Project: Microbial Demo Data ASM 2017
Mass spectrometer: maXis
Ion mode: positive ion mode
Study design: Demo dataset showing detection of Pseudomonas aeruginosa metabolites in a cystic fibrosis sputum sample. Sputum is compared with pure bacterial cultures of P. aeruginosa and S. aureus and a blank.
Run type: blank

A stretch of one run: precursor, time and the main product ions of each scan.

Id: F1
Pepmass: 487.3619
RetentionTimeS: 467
Mz: [133.089, 176.063, 205.090, 211.112, 229.225, 272.088, 319.126, 371.114, 394.452, 425.185, 435.026, 481.251, 485.193, 487.361]
h: [10.8, 11.0, 12.5, 10.3, 9.9, 11.4, 13.1, 9.7, 11.4, 12.9, 9.5, 9.5, 9.1, 100.0]

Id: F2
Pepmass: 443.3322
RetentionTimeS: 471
Mz: [115.039, 142.017, 148.067, 217.092, 224.840, 234.145, 261.953, 269.141, 297.035, 300.888, 319.915, 344.174, 381.072, 443.334]
h: [9.6, 14.8, 9.0, 8.6, 9.4, 10.7, 11.3, 8.1, 10.3, 7.9, 9.0, 9.0, 10.3, 100.0]

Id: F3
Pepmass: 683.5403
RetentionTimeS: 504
Mz: [109.102, 177.110, 246.112, 297.042, 314.275, 321.139, 327.091, 351.243, 353.266, 354.267, 354.357, 410.145, 519.124, 641.427]
h: [4.9, 4.5, 4.8, 4.6, 4.5, 4.3, 4.8, 14.2, 100.0, 32.9, 4.3, 4.3, 4.5, 4.5]

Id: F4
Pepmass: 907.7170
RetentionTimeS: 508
Mz: [168.820, 169.084, 200.090, 255.074, 268.102, 310.110, 313.272, 416.997, 465.352, 466.360, 467.353, 599.277, 605.550, 864.011]
h: [8.4, 8.1, 7.2, 7.1, 8.9, 7.9, 7.2, 7.2, 100.0, 39.2, 13.5, 7.2, 7.0, 7.0]

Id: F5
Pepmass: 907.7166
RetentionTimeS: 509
Mz: [151.145, 215.198, 299.046, 332.872, 465.250, 465.356, 465.430, 466.237, 466.362, 467.361, 524.879, 653.527, 708.020, 714.504]
h: [7.9, 7.2, 7.6, 6.4, 5.9, 100.0, 11.8, 7.8, 28.8, 9.5, 6.5, 5.9, 7.3, 6.0]

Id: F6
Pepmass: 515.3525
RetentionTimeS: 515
Mz: [111.117, 133.084, 134.017, 153.089, 175.031, 243.999, 244.306, 257.268, 262.967, 457.355, 470.319, 472.874, 513.510, 515.352]
h: [10.2, 10.2, 13.1, 11.7, 10.4, 10.4, 12.5, 17.7, 13.5, 13.1, 11.2, 10.8, 14.8, 100.0]

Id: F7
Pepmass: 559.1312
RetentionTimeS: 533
Mz: [145.080, 175.034, 184.917, 225.052, 226.040, 231.131, 249.040, 249.118, 281.048, 282.836, 287.007, 356.126, 475.282, 559.130]
h: [11.9, 12.6, 15.7, 11.0, 13.8, 13.6, 13.6, 15.2, 15.7, 12.4, 11.5, 11.5, 14.8, 100.0]

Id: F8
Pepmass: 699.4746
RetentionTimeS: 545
Mz: [56.993, 175.133, 325.278, 326.278, 339.282, 364.272, 378.274, 407.866, 452.911, 561.526, 562.543, 583.705, 697.486, 699.478]
h: [14.3, 14.7, 100.0, 24.4, 14.5, 16.1, 25.5, 14.9, 15.4, 22.3, 14.3, 14.5, 14.9, 16.1]

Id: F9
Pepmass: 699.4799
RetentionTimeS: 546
Mz: [97.103, 115.077, 117.096, 162.052, 233.168, 302.823, 313.286, 325.270, 327.278, 378.278, 448.275, 489.674, 561.528, 699.479]
h: [18.1, 13.8, 14.3, 15.1, 13.2, 14.7, 13.8, 100.0, 13.4, 17.2, 20.4, 15.3, 25.5, 33.8]

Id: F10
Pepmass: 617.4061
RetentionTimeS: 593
Mz: [101.135, 197.028, 206.140, 214.132, 215.163, 216.167, 279.114, 284.983, 331.249, 388.928, 411.277, 536.958, 615.579, 617.402]
h: [36.2, 35.6, 33.5, 37.8, 37.8, 34.6, 37.2, 38.8, 35.1, 33.0, 32.4, 33.0, 100.0, 95.8]

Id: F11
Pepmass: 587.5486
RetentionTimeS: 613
Mz: [93.069, 100.076, 109.101, 119.059, 242.849, 255.119, 268.819, 277.883, 285.064, 387.252, 413.769, 489.423, 570.453, 587.548]
h: [9.1, 8.1, 7.7, 8.9, 6.8, 8.8, 7.0, 7.1, 7.4, 8.0, 6.5, 8.5, 8.0, 100.0]

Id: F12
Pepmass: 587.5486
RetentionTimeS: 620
Mz: [107.966, 176.059, 184.890, 315.179, 315.984, 349.190, 456.676, 494.583, 500.810, 503.304, 545.440, 558.133, 585.368, 587.548]
h: [2.3, 2.3, 3.5, 2.4, 2.7, 2.3, 3.2, 2.7, 2.3, 2.4, 2.4, 2.7, 2.8, 100.0]

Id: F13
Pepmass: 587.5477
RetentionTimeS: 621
Mz: [135.004, 147.900, 154.079, 257.206, 320.356, 347.802, 393.012, 456.208, 470.272, 540.566, 553.964, 585.232, 585.507, 587.548]
h: [2.5, 2.1, 1.9, 2.0, 2.0, 2.3, 2.3, 2.1, 2.2, 2.0, 2.2, 3.4, 1.9, 100.0]

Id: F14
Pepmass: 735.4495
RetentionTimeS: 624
Mz: [87.046, 123.128, 170.984, 176.130, 184.075, 199.132, 216.995, 227.135, 235.165, 236.087, 294.880, 606.547, 696.498, 735.454]
h: [13.8, 14.0, 13.8, 14.3, 25.8, 15.9, 15.4, 14.7, 13.3, 17.5, 14.0, 22.5, 15.2, 100.0]

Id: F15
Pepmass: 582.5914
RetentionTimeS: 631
Mz: [163.999, 234.246, 265.070, 281.293, 282.278, 283.321, 284.282, 299.305, 300.312, 300.347, 368.114, 537.533, 538.535, 579.424]
h: [10.6, 10.3, 10.0, 54.4, 100.0, 10.1, 17.1, 41.8, 18.3, 10.0, 9.5, 21.6, 27.2, 8.9]

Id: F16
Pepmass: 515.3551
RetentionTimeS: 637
Mz: [90.991, 157.083, 158.964, 190.904, 252.869, 256.260, 274.269, 283.264, 284.269, 329.132, 363.790, 426.790, 512.514, 515.355]
h: [13.6, 14.0, 15.9, 13.4, 13.0, 19.4, 12.2, 21.6, 18.5, 12.6, 12.4, 15.9, 13.8, 100.0]

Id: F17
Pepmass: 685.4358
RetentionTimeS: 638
Mz: [133.091, 165.914, 175.032, 176.063, 200.130, 203.122, 287.092, 327.337, 352.799, 452.861, 565.569, 589.150, 683.586, 685.430]
h: [19.7, 15.3, 16.4, 27.7, 18.6, 15.6, 15.1, 19.5, 16.2, 17.0, 15.6, 15.6, 22.7, 100.0]

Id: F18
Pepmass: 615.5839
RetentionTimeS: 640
Mz: [82.945, 115.090, 132.985, 135.006, 145.088, 164.117, 176.060, 202.126, 218.090, 261.983, 451.255, 566.586, 613.329, 615.583]
h: [20.1, 20.1, 18.8, 17.8, 22.9, 18.8, 22.3, 18.2, 18.8, 20.7, 19.4, 18.2, 18.8, 100.0]

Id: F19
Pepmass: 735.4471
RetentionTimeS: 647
Mz: [132.992, 135.001, 157.122, 174.049, 184.071, 226.948, 335.837, 397.088, 512.823, 641.027, 733.080, 733.167, 733.488, 735.450]
h: [19.5, 14.7, 15.4, 15.7, 18.2, 16.0, 18.0, 18.0, 13.9, 14.7, 14.7, 16.7, 24.8, 100.0]

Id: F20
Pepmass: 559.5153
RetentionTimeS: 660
Mz: [87.045, 101.068, 122.984, 135.003, 151.113, 176.064, 207.098, 277.118, 336.812, 495.227, 515.300, 516.324, 557.505, 559.517]
h: [5.3, 4.0, 4.9, 5.4, 5.1, 4.0, 4.5, 4.4, 4.4, 4.1, 5.8, 4.9, 4.3, 100.0]

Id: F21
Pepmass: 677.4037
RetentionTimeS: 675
Mz: [90.975, 135.002, 162.048, 174.015, 210.058, 210.886, 218.079, 252.872, 254.284, 343.141, 574.379, 601.983, 675.447, 677.400]
h: [13.6, 24.5, 15.1, 18.6, 14.8, 15.3, 16.0, 13.9, 15.8, 15.5, 16.5, 14.8, 17.2, 100.0]

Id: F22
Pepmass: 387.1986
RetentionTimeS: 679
Mz: [135.002, 149.015, 162.053, 168.075, 176.066, 190.967, 216.928, 284.152, 324.327, 341.188, 342.192, 361.183, 385.256, 387.200]
h: [11.5, 13.6, 14.0, 13.1, 15.4, 12.0, 12.4, 12.4, 12.4, 21.2, 10.8, 11.5, 34.7, 100.0]

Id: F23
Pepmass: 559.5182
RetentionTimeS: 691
Mz: [80.958, 125.014, 135.004, 158.960, 159.901, 162.051, 164.025, 176.063, 218.921, 288.093, 295.916, 321.147, 515.316, 559.517]
h: [12.4, 11.3, 27.1, 13.9, 12.6, 12.1, 13.2, 11.9, 19.6, 11.7, 11.5, 15.5, 18.1, 100.0]

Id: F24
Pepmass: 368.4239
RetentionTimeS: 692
Mz: [122.089, 124.117, 135.006, 152.071, 160.087, 164.002, 176.066, 183.178, 235.132, 283.258, 301.210, 309.124, 324.321, 368.424]
h: [11.3, 12.0, 11.1, 11.3, 13.7, 13.2, 12.4, 11.3, 13.0, 11.1, 10.3, 10.3, 24.4, 100.0]

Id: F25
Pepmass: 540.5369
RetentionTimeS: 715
Mz: [92.022, 132.983, 135.004, 177.897, 194.021, 202.987, 235.157, 256.263, 258.266, 270.978, 284.293, 311.293, 477.000, 540.537]
h: [20.3, 18.4, 34.0, 15.1, 17.3, 16.7, 15.1, 100.0, 15.1, 40.3, 17.5, 23.6, 16.2, 58.6]

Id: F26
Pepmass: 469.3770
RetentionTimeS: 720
Mz: [104.969, 137.060, 176.061, 184.887, 185.895, 207.128, 217.092, 222.234, 242.951, 254.983, 288.944, 381.185, 431.348, 469.381]
h: [37.7, 43.1, 100.0, 40.4, 36.3, 33.6, 41.1, 43.1, 37.7, 33.6, 43.8, 34.9, 41.1, 58.2]

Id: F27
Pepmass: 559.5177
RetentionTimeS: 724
Mz: [166.096, 176.064, 216.920, 262.166, 275.727, 301.075, 356.074, 511.090, 514.462, 515.322, 515.363, 538.356, 557.432, 559.519]
h: [10.1, 23.8, 16.5, 11.7, 10.5, 10.5, 10.5, 10.7, 11.7, 20.9, 14.4, 10.2, 15.3, 100.0]

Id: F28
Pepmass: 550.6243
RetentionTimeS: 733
Mz: [80.946, 86.092, 135.002, 162.051, 176.065, 190.050, 289.132, 297.295, 298.339, 300.960, 313.282, 323.165, 548.344, 550.630]
h: [14.7, 15.4, 22.4, 13.4, 32.6, 14.7, 14.5, 13.4, 14.3, 13.6, 20.8, 13.8, 21.7, 100.0]

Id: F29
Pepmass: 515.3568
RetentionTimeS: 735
Mz: [80.950, 176.065, 182.947, 226.949, 256.260, 283.258, 284.267, 311.299, 313.027, 363.791, 386.878, 513.407, 513.503, 515.360]
h: [17.5, 37.1, 14.8, 23.7, 35.4, 34.0, 15.8, 26.3, 16.3, 15.1, 15.6, 25.4, 33.3, 100.0]

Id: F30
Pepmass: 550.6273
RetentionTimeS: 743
Mz: [135.003, 162.997, 175.034, 175.953, 176.065, 201.024, 216.916, 218.938, 254.954, 255.106, 304.006, 306.893, 548.563, 550.627]
h: [27.4, 17.8, 22.6, 18.2, 47.1, 20.7, 24.5, 24.2, 20.7, 21.7, 20.7, 17.5, 20.1, 100.0]
